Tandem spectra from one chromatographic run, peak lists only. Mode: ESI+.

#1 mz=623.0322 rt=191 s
strong (>30%): 477.986 540.004 623.032
medium (5-30%): 331.944 351.951 393.963 413.970 415.966 455.983 457.978 475.989 541.007 558.015
weak (<5%): 269.923 287.936 289.931 353.945 478.982

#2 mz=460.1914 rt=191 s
strong (>30%): 168.080 354.211 390.189 392.186 404.205
medium (5-30%): 88.045 120.075 136.050 185.108 323.223 355.214 356.209 368.227 391.192 393.189 394.183 405.208 406.203 422.215 426.166 428.164 458.193

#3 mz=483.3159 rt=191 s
strong (>30%): 408.221 410.219 483.315
medium (5-30%): 319.098 345.205 372.242 375.164 409.223 411.222 444.197 445.202 446.196
weak (<5%): 263.032 346.210 373.247 447.198 448.194 481.302

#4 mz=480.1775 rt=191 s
strong (>30%): 408.221 444.198
medium (5-30%): 345.206 372.243 409.224 410.218 445.203 446.197
weak (<5%): 411.219

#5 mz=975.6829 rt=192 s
strong (>30%): 515.343 516.346
medium (5-30%): 388.240 483.315 484.317 517.347
weak (<5%): 485.329

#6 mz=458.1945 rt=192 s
strong (>30%): 354.211 390.189 392.186 404.205
medium (5-30%): 88.044 102.063 120.075 136.051 168.080 185.109 355.213 356.209 368.227 391.192 393.189 405.208 406.202 422.217 426.167 428.163 442.180 458.194

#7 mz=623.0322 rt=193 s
strong (>30%): 540.004 623.032
medium (5-30%): 289.930 331.944 351.951 393.963 413.971 415.965 455.982 475.988 477.985 541.005 558.015
weak (<5%): 125.965 290.915 395.960 457.980 559.019

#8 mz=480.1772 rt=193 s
strong (>30%): 408.221
medium (5-30%): 345.205 372.244 409.224 410.218 444.200 445.203 446.195

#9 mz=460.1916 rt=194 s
strong (>30%): 354.211 390.189 392.186 404.206
medium (5-30%): 88.045 102.062 120.075 168.080 355.214 356.209 368.227 369.230 391.193 393.188 394.184 405.208 406.203 407.206 422.217 426.167 428.165 460.190

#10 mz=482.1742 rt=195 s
strong (>30%): 408.220 444.199
medium (5-30%): 372.243 409.224 410.218 411.221 445.201 446.196
weak (<5%): 345.203

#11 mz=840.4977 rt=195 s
strong (>30%): 156.079 270.193 397.299 444.190 571.294
medium (5-30%): 116.043 128.081 182.043 182.098 213.142 243.156 271.195 331.138 359.133 398.302 445.194 482.356 513.275 572.296 598.329 725.434 840.498

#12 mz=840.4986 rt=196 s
strong (>30%): 156.079 270.193 397.299 444.190 571.294
medium (5-30%): 100.083 116.043 128.081 182.097 213.142 243.155 331.137 359.134 360.137 398.302 445.193 482.355 513.275 572.296 598.331 725.434 840.498

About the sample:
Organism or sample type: Moorena bouillonii
Acquired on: impact HD
Sample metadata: setting: Guam; shrimp association: shrimp; material: cyanobacterial biomass; extract: dichloromethane-methanol (2:1); latitude and longitude as deposited: 13.45 N, 144.66 E
Data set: Moorena bouillonii extracts
Keywords: Cyanobacterium, Moorena bouillonii
